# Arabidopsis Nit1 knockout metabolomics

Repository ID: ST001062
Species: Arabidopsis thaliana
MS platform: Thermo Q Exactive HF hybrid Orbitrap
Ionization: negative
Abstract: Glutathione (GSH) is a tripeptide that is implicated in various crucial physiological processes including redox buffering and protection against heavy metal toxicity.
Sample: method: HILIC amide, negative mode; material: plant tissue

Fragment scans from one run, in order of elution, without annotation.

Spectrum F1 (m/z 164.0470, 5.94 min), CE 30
(121.028;217), (149.023;999), (164.047;63)

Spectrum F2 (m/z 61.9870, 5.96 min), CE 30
(61.987;999)

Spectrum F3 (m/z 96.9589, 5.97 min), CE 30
(79.956;60), (96.959;999)

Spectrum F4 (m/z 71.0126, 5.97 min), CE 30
(68.719;19), (71.013;999)

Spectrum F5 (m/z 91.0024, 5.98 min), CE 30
(75.975;984), (81.528;999)

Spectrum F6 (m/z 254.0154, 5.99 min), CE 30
(61.987;999)

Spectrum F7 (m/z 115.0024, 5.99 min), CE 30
(71.013;999), (115.003;116)

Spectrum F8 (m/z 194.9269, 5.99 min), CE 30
(96.959;999)

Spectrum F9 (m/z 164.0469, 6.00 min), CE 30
(121.028;236), (149.023;999), (164.047;61)

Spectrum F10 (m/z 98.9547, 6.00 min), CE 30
(71.013;39), (81.952;46), (81.960;6), (98.955;999)

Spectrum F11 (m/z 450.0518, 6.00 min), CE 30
(74.990;245), (76.986;182), (79.956;107), (81.952;81),
(95.951;468), (96.959;999), (97.947;378), (97.955;57),
(98.955;794), (98.963;145), (450.055;657)

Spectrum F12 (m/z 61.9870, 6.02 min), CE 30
(61.987;999)

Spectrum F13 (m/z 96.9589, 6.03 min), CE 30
(79.956;49), (96.959;999)

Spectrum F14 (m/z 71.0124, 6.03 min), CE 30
(53.002;50), (57.350;28), (58.608;32), (71.013;999)

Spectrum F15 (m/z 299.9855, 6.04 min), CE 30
(55.431;110), (81.684;120), (123.772;118), (213.625;999)

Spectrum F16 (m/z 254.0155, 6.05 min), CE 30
(61.987;999)

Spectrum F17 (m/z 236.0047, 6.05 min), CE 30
(61.987;999), (142.998;99)

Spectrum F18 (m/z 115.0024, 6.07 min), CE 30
(71.013;999), (84.029;76), (86.550;87)

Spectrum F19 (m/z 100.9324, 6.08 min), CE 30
(59.013;53), (73.028;64), (100.932;999)

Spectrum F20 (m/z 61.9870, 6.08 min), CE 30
(61.987;999)

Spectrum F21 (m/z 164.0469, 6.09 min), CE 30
(121.028;204), (149.023;999), (164.047;67)

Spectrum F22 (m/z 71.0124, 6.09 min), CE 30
(53.002;45), (71.013;999)

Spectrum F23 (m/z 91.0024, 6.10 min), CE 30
(50.013;999), (55.617;956), (59.415;814)

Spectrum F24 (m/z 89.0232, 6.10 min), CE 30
(59.012;999), (67.568;165), (89.023;326)

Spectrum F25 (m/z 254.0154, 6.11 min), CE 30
(61.987;999)

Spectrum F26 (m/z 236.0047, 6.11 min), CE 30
(61.987;999), (142.998;105)

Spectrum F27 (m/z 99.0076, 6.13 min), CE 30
(71.013;999), (78.964;41), (99.008;77)

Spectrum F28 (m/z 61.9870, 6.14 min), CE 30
(61.987;999)

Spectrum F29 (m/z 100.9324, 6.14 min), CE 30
(53.928;50), (73.028;66), (75.022;45), (100.932;999)

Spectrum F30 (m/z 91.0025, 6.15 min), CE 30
(53.151;985), (89.229;999)

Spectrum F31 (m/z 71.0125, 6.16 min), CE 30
(53.002;106), (62.415;25), (66.336;22), (68.997;32),
(71.013;999)

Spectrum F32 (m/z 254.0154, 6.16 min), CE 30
(61.987;999)

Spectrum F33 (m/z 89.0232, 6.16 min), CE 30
(56.953;180), (59.012;999), (62.919;185), (89.023;625)

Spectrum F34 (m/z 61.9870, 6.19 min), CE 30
(61.987;999)

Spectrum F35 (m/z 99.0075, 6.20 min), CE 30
(71.013;999), (99.008;135)

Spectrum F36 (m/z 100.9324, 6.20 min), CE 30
(50.930;42), (59.012;58), (73.028;100), (73.973;36),
(93.107;46), (100.932;999)

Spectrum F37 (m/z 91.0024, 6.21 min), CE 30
(51.066;965), (56.683;999), (58.268;997)

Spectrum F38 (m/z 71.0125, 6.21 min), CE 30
(53.002;39), (68.997;31), (71.013;999)

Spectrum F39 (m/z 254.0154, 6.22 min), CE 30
(61.987;999)

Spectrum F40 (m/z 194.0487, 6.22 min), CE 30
(79.956;77), (80.964;6), (106.980;13), (194.049;999)

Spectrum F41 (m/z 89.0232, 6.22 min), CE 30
(55.812;124), (57.185;130), (57.262;139), (59.013;999),
(79.240;140), (89.023;632)

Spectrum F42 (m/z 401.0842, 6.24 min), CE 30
(61.987;999)

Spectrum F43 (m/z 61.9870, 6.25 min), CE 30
(61.987;999)

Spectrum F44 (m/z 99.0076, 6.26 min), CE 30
(71.013;999), (99.008;118)

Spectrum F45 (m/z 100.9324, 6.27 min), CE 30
(59.013;38), (73.028;78), (100.932;999)

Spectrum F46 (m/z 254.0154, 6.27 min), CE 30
(61.987;999)

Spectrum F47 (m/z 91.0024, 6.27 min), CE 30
(60.043;962), (81.609;999)

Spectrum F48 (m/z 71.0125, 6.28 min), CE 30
(53.002;36), (68.997;25), (69.123;25), (71.013;999)

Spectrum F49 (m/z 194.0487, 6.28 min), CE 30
(79.956;69), (106.980;8), (134.036;6), (135.040;33),
(158.846;6), (179.030;9), (194.049;999)

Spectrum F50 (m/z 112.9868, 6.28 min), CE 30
(52.115;374), (68.994;999), (84.746;402), (85.028;762)

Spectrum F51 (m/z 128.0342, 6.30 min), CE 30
(82.028;8), (128.034;999)

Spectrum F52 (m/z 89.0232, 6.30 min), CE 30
(59.013;999), (71.012;288), (80.195;211), (89.023;921)

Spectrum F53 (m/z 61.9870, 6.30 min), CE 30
(61.987;999)

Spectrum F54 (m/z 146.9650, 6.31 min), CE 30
(61.987;999), (85.028;65)

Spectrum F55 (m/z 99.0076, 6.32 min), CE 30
(71.013;999), (78.964;53), (99.008;121)

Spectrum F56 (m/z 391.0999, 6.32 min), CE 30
(61.987;999)

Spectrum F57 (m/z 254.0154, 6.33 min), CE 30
(61.987;999)

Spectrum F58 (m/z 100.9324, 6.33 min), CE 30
(59.013;38), (59.923;40), (73.028;85), (100.932;999)

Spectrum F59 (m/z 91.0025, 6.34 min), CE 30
(54.470;878), (66.252;999), (74.090;869)

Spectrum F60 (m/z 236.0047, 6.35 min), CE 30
(61.987;999), (142.998;110)

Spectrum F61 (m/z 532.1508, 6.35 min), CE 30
(61.987;999), (223.061;63), (224.064;68)

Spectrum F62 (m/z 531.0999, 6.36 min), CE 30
(61.987;999), (223.061;191)

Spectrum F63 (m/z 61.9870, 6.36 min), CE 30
(61.987;999)

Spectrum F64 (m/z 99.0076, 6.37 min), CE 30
(71.013;999), (78.964;55), (99.008;146)

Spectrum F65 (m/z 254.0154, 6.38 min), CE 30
(61.987;999)

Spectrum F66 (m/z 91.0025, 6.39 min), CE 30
(56.310;999), (58.782;917), (66.104;855), (76.648;909),
(80.249;856)

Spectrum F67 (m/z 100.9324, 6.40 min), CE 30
(59.013;43), (73.028;127), (100.932;999)

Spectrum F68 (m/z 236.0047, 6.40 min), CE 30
(61.987;999), (142.998;102)

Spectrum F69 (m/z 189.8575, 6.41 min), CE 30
(61.987;190), (143.864;999), (161.875;484), (189.858;174)

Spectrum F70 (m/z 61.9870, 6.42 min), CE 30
(61.987;999)

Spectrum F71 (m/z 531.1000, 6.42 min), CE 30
(61.987;96), (71.012;93), (164.047;139), (223.061;999)

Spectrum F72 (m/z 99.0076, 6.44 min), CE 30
(71.013;999), (78.964;67), (99.008;75)

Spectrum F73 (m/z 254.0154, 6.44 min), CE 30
(61.987;999)

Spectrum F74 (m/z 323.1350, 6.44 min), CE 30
(51.068;210), (54.539;236), (66.125;242), (170.675;231),
(178.162;255), (217.671;999), (222.472;239)
